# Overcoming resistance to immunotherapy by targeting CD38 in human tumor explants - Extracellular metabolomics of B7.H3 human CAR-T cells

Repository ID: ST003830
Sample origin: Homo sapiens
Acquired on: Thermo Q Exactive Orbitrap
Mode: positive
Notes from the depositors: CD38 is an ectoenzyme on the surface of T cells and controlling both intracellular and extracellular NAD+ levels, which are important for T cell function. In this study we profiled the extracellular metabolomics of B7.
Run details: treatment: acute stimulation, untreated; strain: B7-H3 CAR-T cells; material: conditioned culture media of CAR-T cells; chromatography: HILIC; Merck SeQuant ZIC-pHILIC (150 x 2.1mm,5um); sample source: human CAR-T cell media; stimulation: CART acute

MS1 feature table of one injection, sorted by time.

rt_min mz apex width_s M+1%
2.30 145.076 5.8e5 10 -
2.30 158.081 5.0e5 14 -
2.32 159.092 9.9e5 12 -
2.32 274.092 8.8e5 13 -
2.32 186.113 7.1e5 40 -
2.32 133.086 6.3e5 15 -
2.32 175.119 6.0e5 44 -
2.32 200.056 3.9e5 10 -
2.32 153.102 3.8e5 17 -
2.32 159.113 2.9e5 19 -
2.32 166.087 2.8e5 50 -
2.34 212.149 1.3e6 16 11
2.34 166.050 8.7e5 15 -
2.34 158.154 8.0e5 151 -
2.34 146.060 4.8e5 14 -
2.34 274.128 3.3e5 20 -
2.36 132.102 1.8e6 45 7
2.36 139.123 9.7e5 14 -
2.36 214.091 7.9e5 21 -
2.36 537.152 6.0e5 52 -
2.36 268.149 3.2e5 21 -
2.38 174.113 5.5e5 40 -
2.38 260.059 2.9e5 23 -
2.40 217.105 2.4e6 16 -
2.40 144.048 1.2e6 12 -
2.40 156.077 1.2e6 197 -
2.40 142.061 7.6e5 12 -
2.40 193.098 6.4e5 21 -
2.40 184.097 5.5e5 29 -
2.40 154.050 5.3e5 22 -
2.40 173.129 4.7e5 19 -
2.40 172.116 4.6e5 143 -
2.40 142.086 3.7e5 52 -
2.40 117.102 3.5e5 21 -
2.40 196.097 3.5e5 26 -
2.40 194.037 2.6e5 10 -
2.41 139.087 4.8e5 34 -
2.41 156.102 3.2e5 47 -
2.43 227.176 2.8e5 20 -
2.45 124.076 5.2e5 15 -
2.45 130.065 2.8e5 15 -
2.47 85.040 5.9e5 15 -
2.47 142.050 5.4e5 13 -
2.47 153.036 2.9e5 9 -
2.49 214.108 3.0e6 17 11
2.49 267.145 2.5e6 21 -
2.49 104.107 1.4e6 58 -
2.49 168.066 1.1e6 14 -
2.49 169.134 9.5e5 16 -
2.49 208.097 7.2e5 34 -
2.49 149.071 6.5e5 14 -
2.49 216.087 4.7e5 37 -
2.49 124.043 4.1e5 10 -
2.49 220.082 3.9e5 15 -
2.49 299.160 2.9e5 21 -
2.49 145.050 2.7e5 13 -
2.49 384.129 2.7e5 22 -
2.49 200.092 2.6e5 19 -
2.51 150.055 2.6e5 28 -
2.53 162.066 5.1e5 13 -
2.55 172.097 6.3e5 16 -
2.57 138.066 1.4e6 14 -
2.57 128.954 9.5e5 124 -
2.59 186.076 1.2e6 15 -
2.59 138.092 8.0e5 13 -
2.59 110.060 4.8e5 18 -
2.59 257.063 4.1e5 16 -
2.61 125.071 1.8e6 72 -
2.61 260.186 1.0e6 33 16
2.61 182.045 6.8e5 23 -
2.61 188.128 6.1e5 35 -
2.61 174.055 6.1e5 13 -
2.61 243.106 5.7e5 18 -
2.61 157.072 4.5e5 18 -
2.61 243.088 4.0e5 18 -
2.61 258.080 4.0e5 37 -
2.61 169.076 3.9e5 13 -
2.61 354.146 3.1e5 22 -
2.61 172.061 3.1e5 15 -
2.61 112.076 2.6e5 49 -
2.63 271.043 3.8e5 12 -
2.67 130.086 1.4e6 18 -
2.67 89.060 1.4e6 15 -
2.67 147.055 7.1e5 12 -
2.69 173.079 2.2e6 14 7
2.69 98.071 1.7e6 6 -
2.69 137.082 1.2e6 5 -
2.69 116.017 1.2e6 12 -
2.69 122.071 9.1e5 20 -
2.69 154.098 8.6e5 20 -
2.69 128.082 6.6e5 124 -
2.69 207.018 6.5e5 138 -
2.69 170.093 6.3e5 27 -
2.69 163.098 6.0e5 6 -
2.69 193.109 4.9e5 21 -
2.69 269.139 4.8e5 42 -
2.69 202.108 4.5e5 29 -
2.69 230.066 4.0e5 13 -
2.69 165.077 3.7e5 5 -
2.69 194.104 3.4e5 5 -
2.69 87.055 2.8e5 26 -
2.71 245.100 3.8e5 20 -
2.71 171.077 3.8e5 18 -
2.71 345.088 2.6e5 20 -
2.75 76.039 1.6e6 26 -
2.75 85.076 9.1e5 5 -
2.75 198.076 4.8e5 18 -
2.75 216.063 4.5e5 22 -
2.76 206.139 1.1e6 15 -
2.76 323.106 7.8e5 25 -
2.76 146.045 4.8e5 9 -
2.76 261.121 4.6e5 58 -
2.76 153.066 3.7e5 11 -
2.76 238.045 2.6e5 25 -
2.78 174.076 4.4e5 16 -
2.78 210.076 3.7e5 22 -
2.80 73.076 2.5e6 29 -
2.80 181.109 1.4e6 16 9
2.80 298.097 1.1e6 16 17
2.80 86.060 8.2e5 17 -
2.80 131.082 6.5e5 15 -
2.80 228.087 5.9e5 23 -
2.80 250.092 3.9e5 14 -
2.80 190.098 2.8e5 39 -
2.80 183.088 2.5e5 24 -
2.82 161.071 1.2e6 13 -
2.82 111.055 8.5e5 16 -
2.84 202.180 3.1e6 21 12
2.84 157.050 7.7e5 12 -
2.86 187.060 1.1e6 20 -
2.86 137.071 6.7e5 21 -
2.88 232.082 7.0e5 15 -
2.88 160.097 2.7e5 34 -
2.90 174.022 1.5e6 17 9
2.90 157.170 7.4e5 40 -
2.90 172.006 6.3e5 16 -
2.92 120.066 9.6e5 6 -
2.92 157.061 3.3e5 17 -
2.92 273.108 3.2e5 23 -
2.92 211.119 2.6e5 20 -
2.94 103.087 2.6e6 5 -
2.94 105.034 1.9e6 23 -
2.94 118.065 1.6e6 24 -
2.94 126.103 9.0e5 5 -
2.94 101.071 8.2e5 19 -
2.94 279.091 5.5e5 20 -
2.94 252.108 4.2e5 22 -
2.96 155.082 3.2e6 20 9
2.96 146.060 2.7e6 12 -
2.96 90.055 1.9e6 6 -
2.96 226.108 1.1e6 33 -
2.96 79.041 4.1e5 5 -
2.96 127.050 3.6e5 25 -
2.96 277.064 3.3e5 32 -
2.96 89.071 3.3e5 20 -
2.96 119.090 2.9e5 53 -
2.96 217.071 2.9e5 14 -
2.96 227.066 2.6e5 20 -
2.98 134.081 3.0e6 15 -
2.98 180.066 2.8e6 22 -
2.98 123.049 1.7e6 7 -
2.98 235.119 5.4e5 17 -
2.98 208.155 4.1e5 16 -
2.98 272.186 3.9e5 21 -
2.98 244.082 3.9e5 24 -
2.98 212.056 3.5e5 22 -
2.98 227.055 3.4e5 9 -
2.98 438.206 2.9e5 30 -
3.00 319.137 2.8e5 27 -
3.02 314.181 1.4e6 38 -
3.02 174.055 1.3e6 15 -
3.02 187.054 7.8e5 23 -
3.02 157.035 6.5e5 8 -
3.02 120.048 6.2e5 10 -
3.02 237.135 5.9e5 16 -
3.02 169.097 4.1e5 45 -
3.02 80.021 3.7e5 10 -
3.02 84.064 3.3e5 28 -
3.04 80.049 6.6e5 13 -
3.04 297.154 4.9e5 41 -
3.04 203.082 4.3e5 27 -
3.05 164.082 1.6e6 13 -
3.05 139.098 7.9e5 18 -
3.05 447.120 5.6e5 22 -
3.05 152.047 5.2e5 153 -
3.05 269.100 3.5e5 145 -
3.05 169.061 3.3e5 10 -
3.07 119.061 2.4e6 13 -
3.07 228.269 1.6e6 28 18
3.07 242.223 7.3e5 50 -
3.07 207.088 4.4e5 6 -
3.07 74.097 4.2e5 188 -
3.07 224.030 3.6e5 16 -
3.07 181.069 3.1e5 20 -
3.07 141.102 2.9e5 70 -
3.07 168.102 2.7e5 50 -
3.07 466.147 2.7e5 10 -
3.09 123.093 1.0e6 13 -
3.09 138.055 6.6e5 20 -
3.09 150.058 6.1e5 12 -
